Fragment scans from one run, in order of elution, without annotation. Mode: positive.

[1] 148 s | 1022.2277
M/Z Int.
337.2522 8.87
355.2622 71.39
356.2648 23.03
373.2729 100.00
374.2765 25.29
391.2842 11.27
392.2856 4.05

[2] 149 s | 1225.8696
M/Z Int.
337.2521 4.46
355.2638 49.22
356.2663 9.41
373.2742 100.00
374.2770 19.81
391.2836 10.80

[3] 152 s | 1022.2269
M/Z Int.
337.2520 7.12
355.2631 61.62
356.2664 14.20
373.2738 100.00
374.2764 19.73
391.2841 63.18
392.2868 13.38

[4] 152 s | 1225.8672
M/Z Int.
337.2520 4.60
355.2632 46.39
356.2659 10.50
373.2735 100.00
374.2762 20.95
391.2839 81.54
392.2865 18.30
407.2775 4.45
817.5791 10.65
818.5822 6.12

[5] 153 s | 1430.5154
M/Z Int.
337.2509 4.89
355.2623 37.40
356.2663 9.72
373.2734 92.92
374.2758 23.88
391.2836 100.00
392.2864 29.32
393.2898 4.57
407.2782 6.81
817.5797 23.88
818.5816 12.01
819.5863 5.31

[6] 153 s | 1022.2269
M/Z Int.
159.1162 4.18
337.2520 7.54
355.2628 64.79
356.2663 15.98
373.2731 100.00
374.2762 23.58
391.2834 69.19
392.2859 16.80

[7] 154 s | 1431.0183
M/Z Int.
301.2018 4.74
337.2482 6.67
338.2552 6.00
355.2616 55.13
356.2637 19.75
357.2638 4.67
371.2545 5.67
373.2730 98.78
374.2758 30.03
375.2826 7.60
389.2676 12.14
391.2831 100.00
392.2873 27.61
393.2895 10.21
407.2771 7.47
408.2845 7.27
409.2948 12.74
410.2974 4.00
431.2760 4.94
507.2183 4.27
817.5828 28.08
818.5844 13.54
819.5885 5.94

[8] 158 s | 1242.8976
M/Z Int.
355.2632 10.76
373.2748 100.00
374.2776 24.41
391.2847 9.14
426.3217 33.40
427.3238 7.39
799.5704 4.42
817.5823 23.44
818.5856 10.41

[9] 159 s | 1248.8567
M/Z Int.
355.2625 24.79
356.2660 15.37
357.2693 4.50
373.2734 100.00
374.2765 72.56
375.2798 20.64
376.2833 4.73
391.2826 12.02
392.2872 9.99
426.3201 36.84
427.3245 27.95
428.3275 10.21
429.2597 4.51
429.3309 4.00
431.2763 96.78
432.2799 25.32
433.2851 5.39
449.2870 15.91
450.2901 4.29
800.5710 6.92
801.5804 4.24
817.5820 11.42
818.5844 20.51
819.5884 18.90
820.5936 5.42
839.5627 24.06
840.5648 16.96
841.5716 4.57

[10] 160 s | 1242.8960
M/Z Int.
355.2631 18.97
356.2648 5.67
373.2736 100.00
374.2763 28.61
391.2834 12.57
426.3202 41.97
427.3238 10.46
431.2763 6.24
799.5695 6.51
817.5795 22.17
818.5832 13.54

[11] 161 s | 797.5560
M/Z Int.
147.1172 6.72
159.1145 4.80
161.1332 5.16
193.1238 4.53
211.1467 5.91
213.1618 6.54
245.1517 8.31
247.1658 8.19
261.1859 4.68
335.2360 9.52
337.2499 6.87
353.2470 15.31
355.2617 100.00
356.2648 18.97
357.2749 10.38
371.2565 13.15
373.2733 95.41
374.2762 21.94
389.1941 6.24
389.2673 18.79

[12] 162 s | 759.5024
M/Z Int.
124.9997 7.10
147.1185 5.84
159.1182 5.93
180.1059 6.52
184.0725 100.00
185.0761 7.20
189.1251 6.42
209.1237 6.32
223.1371 9.73
247.1745 6.13
259.2024 5.93
260.1596 5.93
261.1883 6.23
281.2232 6.32
287.2002 16.54
301.1887 6.23
305.2102 48.83
306.2097 10.60
317.2073 7.39
331.1887 7.98
335.2194 16.64
337.2530 10.31
349.1955 6.13
351.2074 6.42
353.1792 8.95
353.2339 8.47
355.2615 64.99
356.2646 16.74
357.2010 6.71
371.2550 6.71
373.2738 77.25
374.2776 17.80
375.2799 6.81
387.2139 7.88
389.2707 6.52
431.2733 5.93

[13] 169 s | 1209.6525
M/Z Int.
202.0827 6.57
313.1511 42.70
315.1674 6.11
325.1509 19.47
326.1561 5.40
615.3129 100.00
616.3182 44.63
617.3276 51.61
618.3323 22.47
619.3381 5.40

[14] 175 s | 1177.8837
M/Z Int.
339.2668 6.54
357.2776 100.00
358.2808 24.84
375.2886 19.09
376.2914 5.26

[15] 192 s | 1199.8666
M/Z Int.
415.2817 100.00
416.2844 23.66
433.2916 24.93
434.2959 6.09
807.5726 16.05
808.5754 9.41

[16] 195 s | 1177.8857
M/Z Int.
339.2681 4.92
357.2795 100.00
358.2823 20.45
375.2892 13.16
785.5910 8.40
786.5947 4.03

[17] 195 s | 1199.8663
M/Z Int.
413.2657 15.19
415.2820 100.00
416.2842 25.88
417.2867 4.16
433.2920 26.12
434.2939 6.79
807.5723 14.22
808.5761 7.57

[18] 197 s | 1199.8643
M/Z Int.
413.2661 10.94
414.2701 4.02
415.2811 100.00
416.2851 26.03
433.2925 27.37
434.2940 8.51
807.5732 16.24
808.5774 9.46

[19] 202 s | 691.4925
M/Z Int.
81.0722 4.96
135.1191 7.20
147.1173 8.14
149.1342 10.57
161.1335 7.39
171.1038 5.33
184.0728 34.62
189.1595 5.61
195.1390 6.08
207.1371 6.27
211.1493 11.60
221.1571 6.08
225.1627 5.15
235.1725 5.15
239.1394 5.33
247.1665 16.47
252.2666 5.89
253.1942 26.66
253.2771 6.74
254.1969 9.92
256.2133 5.43
261.1848 6.36
264.2670 5.05
282.2788 100.00
283.2825 23.57
284.2826 6.74
299.1979 17.40
300.2038 5.80
300.2910 8.70
321.2584 8.61
339.2697 7.67
340.2641 5.24
357.2781 94.97
358.2844 23.67
373.2698 5.05
689.4147 5.43

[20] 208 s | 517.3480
M/Z Int.
86.0955 4.22
104.1066 29.61
124.9997 6.68
146.9846 7.12
184.0727 100.00
258.1111 5.17
337.2780 6.11
502.3226 5.17
515.3294 6.99
517.3480 16.76

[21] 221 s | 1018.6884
M/Z Int.
104.1061 12.66
184.0735 100.00
185.0751 7.10
478.3283 4.34
496.3392 44.21
497.3426 16.27
518.3202 7.18
522.3546 32.59
523.3577 11.19
1018.6892 8.07

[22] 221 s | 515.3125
M/Z Int.
86.0950 4.18
104.1061 41.67
146.9818 31.88
184.0761 4.14
313.2727 35.50
459.2466 100.00
460.2513 16.53

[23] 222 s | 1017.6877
M/Z Int.
104.1056 11.57
184.0731 100.00
185.0758 5.37
459.2489 5.36
496.3388 45.48
497.3423 10.74
518.3199 15.23
519.3267 6.68
522.3538 29.61
523.3560 7.48
1017.6852 10.98

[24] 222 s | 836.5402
M/Z Int.
86.0938 4.36
104.1059 37.74
184.0755 4.18
459.2471 69.73
460.2489 21.80
518.3206 100.00
519.3261 31.35
520.3295 6.38

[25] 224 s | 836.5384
M/Z Int.
104.1068 30.91
146.9805 6.59
184.0739 17.24
291.1406 4.07
459.2455 72.31
460.2515 28.25
461.2518 6.36
485.2642 4.66
518.3205 100.00
519.3231 38.23
520.3280 7.62
544.3380 8.87

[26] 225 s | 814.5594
M/Z Int.
93.0612 5.21
104.1062 30.98
130.1085 4.24
146.9813 15.86
155.1138 4.36
157.8940 4.36
184.0162 4.24
184.0732 100.00
185.0764 6.41
187.1495 4.12
211.1453 4.24
257.0813 4.12
293.1399 5.08
338.2191 4.12
403.1826 4.48
405.1924 4.12
413.1802 4.12
415.2715 6.17
459.2469 62.70
460.2458 25.90
461.2503 4.24
485.2619 11.87
496.3308 4.72
518.3193 67.77
519.3212 41.53
520.3226 7.63
538.2939 4.96
544.3289 18.40
545.3410 4.84
552.5323 6.05
591.3271 4.36
638.5942 5.33
656.6071 4.36

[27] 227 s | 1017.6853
M/Z Int.
104.1061 32.15
184.0719 79.20
185.0777 7.67
478.3191 4.90
479.3241 7.03
485.2630 9.80
496.3367 82.32
497.3435 30.40
498.3397 9.15
500.3622 4.25
504.3457 8.50
505.2159 4.44
505.3510 5.73
518.3183 12.48
519.3250 5.82
522.3552 100.00
523.2711 4.53
523.3547 27.73
524.3569 4.90
536.7613 4.07
544.2354 4.34
544.3337 23.57
545.3368 7.21
546.3447 4.25
604.4742 4.90
1014.6359 4.44
1017.6888 17.93

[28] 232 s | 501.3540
M/Z Int.
86.0909 3.83
104.1070 3.94
105.1107 4.38
106.0695 4.27
107.0871 3.83
115.0568 4.38
117.0691 4.16
120.0854 4.27
126.0564 3.40
141.1334 3.83
155.0816 3.40
162.0675 3.50
163.0147 3.50
177.0909 3.40
184.0758 7.01
185.0739 4.93
186.0777 3.50
191.0985 4.71
217.1286 3.61
224.1805 3.83
237.0442 3.50
251.1393 3.50
261.0751 4.05
265.0866 3.72
275.0545 3.83
285.1861 3.61
293.2091 3.50
294.2767 3.72
312.0903 5.15
378.0871 3.61
443.2440 9.53
445.2692 6.13
498.1551 3.50
498.3554 4.49
499.3571 7.12
501.3547 100.00

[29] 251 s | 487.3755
M/Z Int.
95.0544 4.76
100.0438 4.91
109.0996 10.57
143.0825 4.46
146.0684 4.46
155.0619 4.76
160.1290 5.21
173.1284 4.46
184.0758 4.76
189.1244 5.21
194.0721 4.76
195.1110 5.21
216.1151 4.91
239.9839 4.46
242.1481 5.36
243.0818 4.46
262.0575 4.46
295.2307 5.21
297.1706 4.76
301.1073 5.06
301.1551 3.27
307.1882 4.76
321.2607 4.61
416.2148 6.55
431.2241 4.61
433.2220 4.76
469.2570 2.98
485.2777 4.32
487.3742 100.00

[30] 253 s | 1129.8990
M/Z Int.
149.1319 4.99
177.1634 5.25
195.1380 6.17
209.1523 4.38
249.1870 5.42
323.2714 6.30
341.2834 15.78
359.2935 100.00
360.2974 24.73

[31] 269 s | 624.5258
M/Z Int.
323.2550 42.55
324.2573 9.28
393.9727 4.73
475.9922 4.90
477.9881 5.86
540.0053 15.76
558.0151 7.17
622.0295 100.00

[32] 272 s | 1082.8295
M/Z Int.
86.0949 7.44
146.9816 51.90
575.4997 4.22
577.5167 11.35
597.4854 13.57
598.4906 8.13
599.4980 24.39
600.5065 10.13
602.5151 4.98
721.4811 15.26
722.4785 9.97
723.4924 40.58
724.4993 16.64
724.5634 4.45
725.5035 8.28
780.5451 40.58
781.5536 29.15
782.4199 4.68
782.5644 100.00
783.5683 53.66
784.5691 16.80

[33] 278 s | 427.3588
M/Z Int.
85.0282 6.85
86.0984 6.16
107.0922 7.88
109.0997 5.48
110.0607 5.31
115.0570 5.31
121.0609 5.31
123.1128 5.82
134.9734 5.14
135.1099 5.48
137.0931 10.96
144.0968 10.78
149.0964 11.13
164.9861 9.08
165.0901 100.00
166.0933 8.73
187.0354 5.14
199.0277 5.14
201.1093 7.53
201.1488 6.16
205.1204 6.51
221.0551 5.31
229.0039 5.14
271.0306 5.31
295.1729 5.14
337.2718 5.99
349.0389 5.14
381.2345 5.48
425.2944 5.14

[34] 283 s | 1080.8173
M/Z Int.
86.0969 15.52
146.9816 36.21
164.9936 4.43
575.5076 9.23
577.5134 6.09
597.4847 8.50
598.4386 4.80
598.4907 4.90
599.5046 21.14
600.4931 4.71
721.4679 21.61
722.4113 4.62
722.4803 8.86
723.4930 37.04
724.4908 17.27
725.5041 6.00
727.5657 4.99
734.8195 4.25
780.5508 28.25
781.5545 19.12
781.6638 4.25
782.5661 100.00
783.5689 45.97
784.5791 7.48
785.6012 4.06

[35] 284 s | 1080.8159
M/Z Int.
86.0947 6.14
142.1243 5.22
146.9540 6.40
146.9820 22.85
171.0961 4.83
249.1301 4.44
259.1422 4.18
429.2132 5.22
575.4301 5.87
577.5285 6.92
578.5235 10.31
579.5294 4.57
597.4774 10.05
598.4863 6.52
599.4938 14.10
600.0866 4.57
600.5004 19.58
616.3445 5.48
721.4839 23.24
722.4772 8.48
723.3740 4.70
723.4899 36.04
724.4927 15.15
725.4959 7.83
776.4166 4.96
780.5491 29.49
781.5568 13.32
782.4033 5.22
782.4634 6.66
782.5641 100.00
783.4364 4.83
783.4909 7.70
783.5678 42.16
784.4752 4.31
784.5728 19.97
785.5690 5.48

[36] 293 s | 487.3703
M/Z Int.
102.0497 8.40
105.0752 9.05
119.0861 6.46
120.0114 7.97
167.0670 7.11
169.0746 6.90
183.0938 6.90
184.0742 8.84
197.0800 39.43
277.1494 7.54
319.2303 6.68
343.1559 6.46
366.7017 6.46
388.1201 6.90
484.3589 4.31
485.2768 5.60
485.3304 12.50
487.3655 100.00

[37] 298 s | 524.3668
M/Z Int.
86.0954 12.83
87.0712 9.01
98.0264 6.07
104.1044 22.18
105.1119 8.67
107.0872 6.76
124.9988 12.48
129.0884 5.20
133.0840 14.56
166.0600 4.85
184.0726 100.00
185.0786 8.32
188.0879 5.89
188.1152 6.24
230.1291 6.93
238.1088 5.89
245.0293 5.20
290.1682 5.37
321.1436 6.24
333.1479 7.80
339.2785 6.76
341.3058 6.07
365.2179 5.89
506.3534 5.03

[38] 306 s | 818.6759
M/Z Int.
124.9982 5.80
146.9825 4.35
159.1151 7.97
184.0728 100.00
185.0009 4.35
185.0748 11.68
186.0716 7.24
252.2710 5.80
264.2667 12.41
265.2421 7.97
282.2785 10.78
283.2850 6.88
300.2868 9.60
638.6083 19.20
639.6113 9.78
640.6137 4.44
656.6177 5.34
757.5765 4.17

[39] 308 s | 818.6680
M/Z Int.
184.0731 100.00
185.0751 22.23
186.0760 5.26
282.2771 23.41
300.2863 9.80
620.6068 9.71
621.6020 4.17
636.6248 5.26
638.6040 20.42
639.6116 9.53
656.6193 8.80

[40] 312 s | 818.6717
M/Z Int.
86.9374 4.33
125.0042 4.43
184.0724 100.00
185.0761 8.26
264.2681 8.56
265.2485 4.82
282.2361 5.21
282.2781 26.05
283.2831 4.43
300.2941 5.11
356.3517 4.92
620.6030 4.13
638.6062 23.60
639.6030 10.13
656.6187 6.79
657.6318 4.72
782.5759 4.33

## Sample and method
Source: Mus musculus
Acquired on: impact
Run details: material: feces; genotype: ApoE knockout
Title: ApoE-Knockout Mice Hypoxia Antibiotics
